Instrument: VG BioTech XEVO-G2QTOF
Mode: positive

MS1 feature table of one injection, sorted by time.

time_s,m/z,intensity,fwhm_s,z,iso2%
216,803.207,5.2e2,1,1,-
216,345.133,8.1e2,0,-,-
216,265.108,5.0e2,2,-,-
216,337.096,3.6e2,1,-,-
217,401.159,8.7e2,2,-,-
217,325.144,4.2e2,2,-,-
217,158.003,7.4e2,8,-,-
217,665.237,6.6e2,1,-,-
217,205.086,4.0e2,3,-,-
217,368.177,4.3e2,1,-,-
217,209.153,5.3e2,3,-,-
217,240.162,3.4e2,1,-,-
217,130.966,4.9e2,5,-,-
217,169.978,4.1e2,2,-,-
217,186.957,3.4e2,1,-,-
218,191.145,4.8e2,3,-,-
218,225.158,3.4e2,1,-,-
218,624.279,3.9e2,0,-,-
219,224.165,9.0e2,5,-,-
219,493.582,3.7e2,2,-,-
220,355.108,5.9e2,3,-,-
220,534.201,7.1e2,2,-,-
220,666.228,5.9e2,2,-,-
220,443.296,4.9e2,3,-,-
220,393.080,4.0e2,3,-,-
221,373.067,9.1e2,3,-,-
221,393.073,3.8e2,2,-,-
221,111.019,4.3e2,2,-,-
221,534.185,3.4e2,1,-,-
221,355.095,3.9e2,6,-,-
221,463.082,3.3e2,1,-,-
221,636.250,8.9e2,3,-,-
221,449.104,7.8e2,1,-,-
221,169.976,4.1e2,5,-,-
221,110.096,3.7e2,2,-,-
221,466.100,3.6e2,1,-,-
221,407.072,6.3e2,2,-,-
221,110.019,5.1e2,4,-,-
222,935.243,6.0e2,2,-,-
222,463.089,3.9e2,1,-,-
222,694.220,3.7e2,1,-,-
222,466.106,5.1e2,1,1,-
222,186.956,3.5e2,3,-,-
222,625.159,8.2e2,2,-,-
222,387.201,4.3e2,3,-,-
222,407.075,3.8e2,1,-,-
222,355.104,4.7e2,2,-,-
222,225.148,3.5e2,2,-,-
223,455.128,4.1e2,1,-,-
223,189.128,3.7e2,4,-,-
223,549.172,7.1e2,3,-,-
223,625.159,5.4e2,1,-,-
223,219.149,7.7e2,1,-,-
223,233.117,4.2e2,3,-,-
223,526.610,3.6e2,1,1,-
224,611.166,9.1e2,0,-,-
224,225.154,3.7e2,1,-,-
224,519.195,3.8e2,2,-,-
224,920.257,3.4e2,0,-,-
224,373.073,6.9e2,1,-,-
224,111.020,4.8e2,2,-,-
224,506.105,4.0e2,1,-,-
225,612.163,7.5e2,2,-,-
225,443.217,5.3e2,2,1,-
225,373.068,7.3e2,2,-,-
225,920.256,3.5e2,2,-,-
225,393.076,5.5e2,3,-,-
225,465.105,9.7e2,4,1,-
226,934.236,5.2e2,2,-,-
226,373.063,4.0e2,1,-,-
226,448.108,5.0e2,1,-,-
226,425.158,3.8e2,3,-,-
226,295.101,7.6e2,2,-,-
226,449.110,4.6e2,2,-,-
226,189.126,5.8e2,2,-,-
226,355.099,4.7e2,2,-,-
226,449.119,3.6e2,1,-,-
226,365.134,8.9e2,2,-,-
226,191.143,4.7e2,1,-,-
226,501.094,3.6e2,2,-,-
227,448.098,5.7e2,1,-,-
227,549.166,6.1e2,1,-,-
227,189.129,4.7e2,1,-,-
227,263.150,3.4e2,1,-,-
227,448.111,6.1e2,1,-,-
227,145.048,4.0e2,1,-,-
227,612.168,3.7e2,1,-,-
227,197.116,5.3e2,1,-,-
227,434.147,4.0e2,1,-,-
227,177.052,3.3e2,1,-,-
227,413.222,4.7e2,2,-,-
227,377.135,3.9e2,1,-,-
227,259.083,3.4e2,1,-,-
227,501.086,3.3e2,1,-,-
227,107.085,4.9e2,2,-,-
228,919.254,5.1e2,2,-,-
228,295.096,4.1e2,2,-,-
228,932.270,3.9e2,1,-,-
228,933.266,4.4e2,1,1,-
228,263.148,4.3e2,0,-,-
229,582.322,4.1e2,1,-,-
229,355.100,3.8e2,1,-,-
229,481.183,3.3e2,1,-,-
229,933.253,6.9e2,2,-,-
229,517.124,3.8e2,1,-,-
229,283.055,5.4e2,1,-,-
229,177.055,4.1e2,2,-,-
230,651.228,5.2e2,1,1,-
230,377.130,4.9e2,2,-,-
230,371.206,9.4e2,3,1,-
230,645.179,3.8e2,2,-,-
230,918.254,5.6e2,1,-,-
230,165.052,3.4e2,1,-,-
230,918.230,4.4e2,2,-,-
230,137.094,3.4e2,3,-,-
230,917.262,7.9e2,1,-,-
230,533.260,9.1e2,2,-,-
230,836.284,7.4e2,1,1,-
230,355.102,4.8e2,4,-,-
230,110.020,4.8e2,2,-,-
230,623.266,3.9e2,1,-,-
231,837.281,4.4e2,2,1,-
231,836.309,4.2e2,2,-,-
231,182.987,3.7e2,1,-,-
231,425.157,4.1e2,1,-,-
231,325.072,7.3e2,2,1,-
231,208.138,3.3e2,1,-,-
231,651.236,6.3e2,2,-,-
231,189.126,5.0e2,2,-,-
231,365.136,3.4e2,1,-,-
231,622.276,8.2e2,2,1,29
231,371.212,6.7e2,1,-,-
231,130.966,4.5e2,4,-,-
232,197.115,5.6e2,1,-,-
232,620.246,5.1e2,2,1,-
232,620.255,6.0e2,1,1,-
232,446.180,4.7e2,2,-,-
232,518.136,3.4e2,1,-,-
232,533.198,6.6e2,1,1,-
232,572.271,4.9e2,1,-,-
232,283.055,3.5e2,0,-,-
232,208.141,3.5e2,2,-,-
232,387.203,5.9e2,2,-,-
232,365.142,3.9e2,1,-,-
232,622.268,6.1e2,1,-,-
232,169.977,3.9e2,5,-,-
232,932.247,3.7e2,1,-,-
233,189.128,5.7e2,2,-,-
233,425.158,7.0e2,3,-,-
233,325.070,4.9e2,1,-,-
233,123.080,4.1e2,1,-,-
233,633.222,9.4e2,2,-,-
233,533.202,6.7e2,2,-,-
233,365.135,5.1e2,2,1,-
233,857.349,3.7e2,2,-,-
233,651.223,5.2e2,2,1,-
233,651.209,3.7e2,2,-,-
233,365.128,3.4e2,3,-,-
233,443.215,3.3e2,1,-,-
233,128.951,3.6e2,2,-,-
234,633.239,3.9e2,1,-,-
234,226.151,4.4e2,1,-,-
234,407.068,4.3e2,1,-,-
234,633.215,9.4e2,2,-,-
234,189.126,5.9e2,2,-,-
234,456.184,4.6e2,2,-,-
234,460.181,4.2e2,1,-,-
234,443.212,3.5e2,1,-,-
235,449.099,3.8e2,1,-,-
235,425.166,4.5e2,1,-,-
235,369.119,4.3e2,1,-,-
235,624.281,5.8e2,2,-,-
235,369.189,4.0e2,2,-,-
235,624.270,4.9e2,1,-,-
235,147.043,4.2e2,1,-,-
236,429.167,5.0e2,2,-,-
236,449.110,4.9e2,4,-,-
236,627.169,8.2e2,1,-,-
236,476.183,3.8e2,2,-,-
236,535.155,4.8e2,1,-,-
236,613.172,8.2e2,1,-,-
236,535.138,6.5e2,1,-,-
236,315.141,6.2e2,3,-,-
236,627.176,7.4e2,1,-,-
236,343.075,3.5e2,1,-,-
236,633.215,3.8e2,1,-,-
237,624.280,4.1e2,1,-,-
237,223.131,3.9e2,3,-,-
237,163.132,8.7e2,2,-,-
237,476.192,4.4e2,2,1,-
237,343.090,3.5e2,2,-,-
237,370.239,3.3e2,2,-,-
237,137.095,6.7e2,2,-,-
237,627.179,4.5e2,1,-,-
237,186.957,3.8e2,1,-,-
238,533.255,8.6e2,2,-,-
238,253.143,8.3e2,3,-,-
238,171.991,3.7e2,1,-,-
238,192.148,4.0e2,1,-,-
238,225.149,3.8e2,1,-,-
